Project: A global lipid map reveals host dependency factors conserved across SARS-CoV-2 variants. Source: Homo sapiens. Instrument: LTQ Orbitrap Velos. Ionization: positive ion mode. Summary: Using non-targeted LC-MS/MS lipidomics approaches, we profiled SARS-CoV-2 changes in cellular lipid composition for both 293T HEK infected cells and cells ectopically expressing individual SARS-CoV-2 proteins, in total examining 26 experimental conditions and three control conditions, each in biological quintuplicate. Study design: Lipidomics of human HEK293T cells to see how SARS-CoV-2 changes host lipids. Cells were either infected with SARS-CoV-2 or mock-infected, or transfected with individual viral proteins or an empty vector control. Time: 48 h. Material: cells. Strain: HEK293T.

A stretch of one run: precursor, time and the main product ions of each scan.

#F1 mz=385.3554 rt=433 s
# TRACE (0-5%)
256.082, 203.142, 351.677, 197.180, 91.045, 298.263, 101.141, 279.814, 183.138
# MINOR (5-25%)
273.114, 303.309, 311.264, 227.210, 352.404, 325.266, 312.802, 338.845, 153.126, 242.241, 347.298
# MAJOR (25-60%)
367.398
# DOMINANT (60-100%)
327.362

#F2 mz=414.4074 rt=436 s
# MINOR (5-25%)
396.204, 271.146
# MAJOR (25-60%)
327.283
# DOMINANT (60-100%)
397.255, 88.085

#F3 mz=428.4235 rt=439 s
# TRACE (0-5%)
351.958
# MINOR (5-25%)
98.985, 359.027, 123.926, 410.095, 138.896, 174.941, 298.753, 93.981, 242.271, 176.960, 276.147, 425.930, 171.157, 179.059
# DOMINANT (60-100%)
102.128

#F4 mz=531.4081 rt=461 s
# TRACE (0-5%)
472.386, 124.930
# MINOR (5-25%)
186.042
# MAJOR (25-60%)
513.407, 184.991
# DOMINANT (60-100%)
184.007, 512.382

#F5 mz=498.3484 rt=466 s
# TRACE (0-5%)
478.340, 105.075
# MINOR (5-25%)
184.085, 479.440, 185.064, 104.083, 186.059
# DOMINANT (60-100%)
480.393

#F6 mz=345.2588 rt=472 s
# TRACE (0-5%)
100.062, 116.048, 284.249
# MAJOR (25-60%)
285.301, 172.115
# DOMINANT (60-100%)
156.136

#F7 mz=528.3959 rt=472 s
# TRACE (0-5%)
141.911, 415.036, 490.411, 290.979, 112.920, 470.279, 459.340, 139.094
# MINOR (5-25%)
511.392
# MAJOR (25-60%)
104.108
# DOMINANT (60-100%)
184.074

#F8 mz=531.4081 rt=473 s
# TRACE (0-5%)
167.981, 513.397, 470.267
# MINOR (5-25%)
105.111, 531.409, 512.395, 186.079
# MAJOR (25-60%)
104.108, 185.078
# DOMINANT (60-100%)
184.074

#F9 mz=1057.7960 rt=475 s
# TRACE (0-5%)
530.405, 258.112
# MINOR (5-25%)
511.392
# MAJOR (25-60%)
104.108
# DOMINANT (60-100%)
529.403, 184.074

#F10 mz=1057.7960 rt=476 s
# MINOR (5-25%)
632.547, 511.472, 528.664, 543.480
# DOMINANT (60-100%)
529.712

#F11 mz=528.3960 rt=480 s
# TRACE (0-5%)
241.061, 258.111, 225.046, 422.015, 511.086, 105.043, 185.170
# MINOR (5-25%)
511.391
# MAJOR (25-60%)
104.108
# DOMINANT (60-100%)
184.074

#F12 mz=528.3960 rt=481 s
# TRACE (0-5%)
509.535
# MAJOR (25-60%)
511.433, 184.022
# DOMINANT (60-100%)
510.443

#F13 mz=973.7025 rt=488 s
# MINOR (5-25%)
469.323, 346.382, 912.555
# DOMINANT (60-100%)
487.251

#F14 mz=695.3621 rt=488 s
# MINOR (5-25%)
665.571, 506.351, 678.521, 607.482, 595.422, 551.558, 409.460, 471.084, 523.241, 664.938, 307.330, 660.626, 637.449, 531.415, 311.388, 405.394, 433.413, 636.532, 463.531
# MAJOR (25-60%)
634.428, 651.465, 635.388, 505.478, 507.475
# DOMINANT (60-100%)
184.108, 677.503, 686.644, 613.423

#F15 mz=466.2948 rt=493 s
# TRACE (0-5%)
368.314, 255.233, 176.993
# MINOR (5-25%)
195.004, 120.967, 448.284, 386.327
# MAJOR (25-60%)
346.335
# DOMINANT (60-100%)
466.294

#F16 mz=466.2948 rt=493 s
# TRACE (0-5%)
195.042, 120.957, 284.237, 408.325
# MINOR (5-25%)
368.356, 449.308, 386.288, 421.410
# MAJOR (25-60%)
346.301
# DOMINANT (60-100%)
448.270

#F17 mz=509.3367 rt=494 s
# TRACE (0-5%)
465.334, 447.334
# MINOR (5-25%)
491.291
# DOMINANT (60-100%)
466.279, 448.270

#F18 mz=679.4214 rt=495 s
# MINOR (5-25%)
291.300, 636.510, 660.177, 618.435, 301.224, 491.320, 621.237
# MAJOR (25-60%)
401.348
# DOMINANT (60-100%)
662.468, 661.457

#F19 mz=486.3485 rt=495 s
# TRACE (0-5%)
314.338, 216.064, 108.954, 324.029, 250.199, 119.983, 294.147, 271.294, 141.122, 235.008, 358.661, 143.055, 145.972
# DOMINANT (60-100%)
345.329

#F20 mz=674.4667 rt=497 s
# TRACE (0-5%)
488.451, 531.336, 655.334, 384.211, 510.417, 589.355, 489.324, 545.888, 471.424
# MINOR (5-25%)
527.341, 639.517, 583.433, 599.886, 543.739
# MAJOR (25-60%)
601.474, 656.829, 657.484, 600.762
# DOMINANT (60-100%)
545.185

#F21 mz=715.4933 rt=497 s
# MINOR (5-25%)
599.345, 575.430, 472.418, 565.051, 647.477, 530.175, 516.658, 619.354, 475.385
# MAJOR (25-60%)
677.070, 666.389, 355.293, 459.466, 468.163, 338.311, 698.673, 415.229, 650.904, 639.721, 642.118, 697.345, 671.497, 645.867
# DOMINANT (60-100%)
633.192, 655.451, 287.122, 420.334, 527.411

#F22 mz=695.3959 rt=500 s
# TRACE (0-5%)
531.468
# MINOR (5-25%)
635.351, 465.286, 267.162, 583.413, 270.127, 676.922, 637.415, 506.359, 667.432, 451.345, 554.616, 327.319, 367.256, 663.484, 665.480, 597.513, 611.082, 488.498, 437.724, 489.144
# MAJOR (25-60%)
613.297, 678.544, 677.685, 579.476, 634.360, 610.298
# DOMINANT (60-100%)
639.467

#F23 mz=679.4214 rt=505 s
# TRACE (0-5%)
618.362, 619.566, 621.009, 536.269, 594.324, 596.757, 398.350, 336.367, 422.843, 401.246, 512.422, 291.179
# MINOR (5-25%)
661.452, 597.384
# DOMINANT (60-100%)
662.455

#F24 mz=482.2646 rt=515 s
# TRACE (0-5%)
439.222, 184.075
# MINOR (5-25%)
104.108
# MAJOR (25-60%)
167.981
# DOMINANT (60-100%)
482.263, 421.211

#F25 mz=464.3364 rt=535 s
# TRACE (0-5%)
292.254
# MINOR (5-25%)
310.288
# MAJOR (25-60%)
446.242
# DOMINANT (60-100%)
377.159

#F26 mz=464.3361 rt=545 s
# TRACE (0-5%)
406.364, 404.449, 405.494, 358.772
# MINOR (5-25%)
292.313, 447.529
# MAJOR (25-60%)
377.270
# DOMINANT (60-100%)
446.379

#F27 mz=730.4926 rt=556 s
# TRACE (0-5%)
639.492, 602.024, 471.337, 543.508, 598.716, 177.180
# MINOR (5-25%)
599.855, 544.534, 527.316, 489.307, 695.545, 656.686, 657.538, 379.261, 712.568
# MAJOR (25-60%)
583.371, 713.562, 545.263
# DOMINANT (60-100%)
601.185

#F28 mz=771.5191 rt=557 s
# MINOR (5-25%)
642.341, 702.703, 466.506, 690.160, 640.153, 364.156, 221.176, 430.059, 533.519, 670.221, 528.336, 727.620, 346.113, 562.136, 703.377
# MAJOR (25-60%)
752.988, 653.529, 687.598, 363.420, 713.419, 586.439, 529.348, 753.912, 686.162, 710.865, 689.235, 539.436
# DOMINANT (60-100%)
530.273

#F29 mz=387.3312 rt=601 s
# TRACE (0-5%)
253.202, 327.221, 225.176, 239.186, 341.337, 209.268, 303.371
# MINOR (5-25%)
183.217, 313.215, 356.831, 369.414
# DOMINANT (60-100%)
324.403

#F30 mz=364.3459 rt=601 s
# TRACE (0-5%)
272.941
# MINOR (5-25%)
254.295, 345.385, 253.276
# DOMINANT (60-100%)
272.296, 290.323, 346.358

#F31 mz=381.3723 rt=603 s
# MAJOR (25-60%)
105.909, 125.120
# DOMINANT (60-100%)
250.248, 117.977, 342.183, 90.982, 224.984, 138.892, 375.319

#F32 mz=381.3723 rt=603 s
# TRACE (0-5%)
335.305, 321.217, 362.278, 279.204, 305.367, 323.305, 296.193, 353.353, 364.908, 337.165
# MINOR (5-25%)
346.383, 345.350
# MAJOR (25-60%)
363.305
# DOMINANT (60-100%)
364.289

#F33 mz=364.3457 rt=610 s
# TRACE (0-5%)
270.148
# MINOR (5-25%)
254.247, 345.394, 289.320
# MAJOR (25-60%)
346.317, 271.298
# DOMINANT (60-100%)
272.280, 290.267

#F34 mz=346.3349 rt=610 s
# TRACE (0-5%)
150.147, 83.046, 136.096, 149.118, 88.087, 158.197, 198.231, 109.125, 110.126, 143.169, 137.140, 135.074, 97.093, 123.155, 100.084, 197.090, 133.065, 82.016
# MINOR (5-25%)
271.220, 253.256, 129.080, 290.363, 298.317, 121.025, 164.022, 122.125
# MAJOR (25-60%)
328.144
# DOMINANT (60-100%)
272.276

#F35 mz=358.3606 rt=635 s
# TRACE (0-5%)
341.209, 313.369, 145.131, 102.098, 84.095, 314.329
# MINOR (5-25%)
106.094
# MAJOR (25-60%)
340.386
# DOMINANT (60-100%)
339.365

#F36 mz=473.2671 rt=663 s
# MINOR (5-25%)
456.190, 413.023, 225.168, 385.309, 269.143, 105.004, 391.059, 270.986, 361.358, 141.180, 427.728, 436.694, 315.330, 162.168, 203.191, 353.211, 429.227, 456.816, 352.351, 343.257, 399.423, 267.204, 120.958
# MAJOR (25-60%)
455.403, 415.318, 405.234, 417.249
# DOMINANT (60-100%)
329.270

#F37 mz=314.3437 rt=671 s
# MINOR (5-25%)
296.296
# DOMINANT (60-100%)
314.343

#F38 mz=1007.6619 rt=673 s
# MINOR (5-25%)
722.740, 521.479, 618.942, 867.571, 745.708, 587.599, 942.617, 647.224, 837.469, 769.420, 948.470
# MAJOR (25-60%)
701.382, 842.728, 891.191, 353.147, 629.477, 925.443, 721.433, 875.491, 819.521, 836.300, 861.868, 847.473, 700.429
# DOMINANT (60-100%)
989.857, 949.787, 947.377, 922.975

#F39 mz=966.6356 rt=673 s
# MINOR (5-25%)
802.710, 931.706, 747.353, 630.199, 882.279, 688.440, 850.756, 660.423, 821.706, 803.347, 938.727, 623.602, 712.130, 241.013, 960.540
# MAJOR (25-60%)
881.305, 948.453, 659.165, 935.142, 724.770, 916.815, 918.721, 908.595, 930.629, 882.949, 847.628
# DOMINANT (60-100%)
884.368, 949.705

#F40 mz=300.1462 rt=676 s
# TRACE (0-5%)
268.264, 269.268, 189.106, 269.821, 227.258, 138.943, 140.862, 252.882, 134.955, 265.059, 100.137
# DOMINANT (60-100%)
300.146

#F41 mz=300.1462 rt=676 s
# TRACE (0-5%)
267.285, 145.065, 188.004, 156.116
# MINOR (5-25%)
273.337, 198.205, 212.110, 272.298, 99.004, 170.169, 184.043, 131.014, 228.176, 265.184, 129.090, 218.066
# MAJOR (25-60%)
258.288
# DOMINANT (60-100%)
283.258

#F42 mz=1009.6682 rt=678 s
# TRACE (0-5%)
702.538
# MINOR (5-25%)
683.263, 703.235, 294.249, 268.234, 839.037, 640.506, 782.897, 823.703, 894.624, 990.901, 816.773, 704.188
# MAJOR (25-60%)
924.716, 992.734, 950.509, 456.291, 876.667, 935.692, 659.319, 280.258
# DOMINANT (60-100%)
951.452, 927.435, 949.472, 933.599

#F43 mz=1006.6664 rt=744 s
# TRACE (0-5%)
933.128, 822.473, 977.451, 746.689, 635.334, 786.685, 570.316
# MINOR (5-25%)
653.150, 747.371, 803.440, 820.670, 675.423, 820.017, 707.957, 731.562, 946.576, 543.242, 762.927, 877.559, 766.683, 711.532, 899.626, 787.531
# MAJOR (25-60%)
764.577, 599.331
# DOMINANT (60-100%)
709.228, 765.434, 821.313

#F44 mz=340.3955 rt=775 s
# TRACE (0-5%)
96.045, 88.104, 172.153, 207.204, 233.178, 258.256, 85.118, 147.082, 294.092
# MINOR (5-25%)
111.105, 266.333, 312.343, 265.309, 197.133, 208.103, 103.088, 84.045, 125.124, 248.970, 279.975, 129.037, 308.310, 149.094, 309.246, 151.018
# MAJOR (25-60%)
253.182
# DOMINANT (60-100%)
323.268, 322.398

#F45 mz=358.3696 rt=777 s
# TRACE (0-5%)
272.228, 254.237, 286.247, 242.283
# MINOR (5-25%)
314.369
# DOMINANT (60-100%)
340.420, 358.374

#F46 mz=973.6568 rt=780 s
# MINOR (5-25%)
897.867, 658.603, 888.206, 803.420, 905.071, 649.638, 544.276, 875.678, 930.858, 863.344, 698.622, 431.424, 827.787
# MAJOR (25-60%)
623.250, 917.388, 916.430, 929.176, 617.387, 463.232, 817.661, 853.740, 951.766, 635.099, 827.138, 500.873, 637.397
# DOMINANT (60-100%)
955.456, 555.307

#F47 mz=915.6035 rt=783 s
# TRACE (0-5%)
571.347, 510.465
# MINOR (5-25%)
815.352, 834.358, 710.802, 863.828, 775.437, 651.134, 284.247, 449.344, 646.171, 871.258, 545.373, 857.262, 509.266, 591.565, 783.369
# MAJOR (25-60%)
833.317, 559.351, 855.534, 511.322, 843.337, 287.010, 799.911, 569.421
# DOMINANT (60-100%)
897.768

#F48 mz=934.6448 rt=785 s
# TRACE (0-5%)
639.620, 813.990, 675.368, 691.760, 849.551, 860.643, 752.276, 374.310, 874.669, 666.697
# MINOR (5-25%)
899.621, 852.467, 527.377, 805.510, 804.755, 637.389, 583.427, 629.502, 747.606, 750.270, 843.560, 861.327, 876.541
# MAJOR (25-60%)
693.305, 748.569, 787.640
# DOMINANT (60-100%)
749.452, 731.509

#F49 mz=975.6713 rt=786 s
# MINOR (5-25%)
734.465, 561.627, 813.435, 621.166, 679.768, 893.290, 846.658, 459.838, 957.927, 767.886, 287.208, 774.820, 835.492
# MAJOR (25-60%)
629.344, 599.089, 889.848, 297.040, 803.863, 551.524, 715.441, 593.325, 843.629
# DOMINANT (60-100%)
916.281, 857.534, 929.484, 861.576, 890.640

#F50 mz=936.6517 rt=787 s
# TRACE (0-5%)
845.707, 529.309
# MINOR (5-25%)
806.820, 732.543, 851.611, 695.362, 660.403, 863.468, 636.275, 637.603, 638.441, 639.315, 731.382, 846.587, 916.450, 805.427, 844.573, 676.517, 832.874, 752.372, 583.388
# MAJOR (25-60%)
750.123, 901.686, 659.374, 733.539, 694.325
# DOMINANT (60-100%)
936.654, 751.240

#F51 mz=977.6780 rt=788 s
# MINOR (5-25%)
745.518, 647.263, 395.299, 463.433, 382.914, 427.208, 637.176, 601.136, 832.401, 641.468, 613.361
# MAJOR (25-60%)
895.521, 938.868, 670.509, 528.095, 941.662, 918.570, 467.367, 960.206, 903.453, 917.659, 909.584, 750.527
# DOMINANT (60-100%)
954.687, 959.438, 717.434, 685.328, 919.618
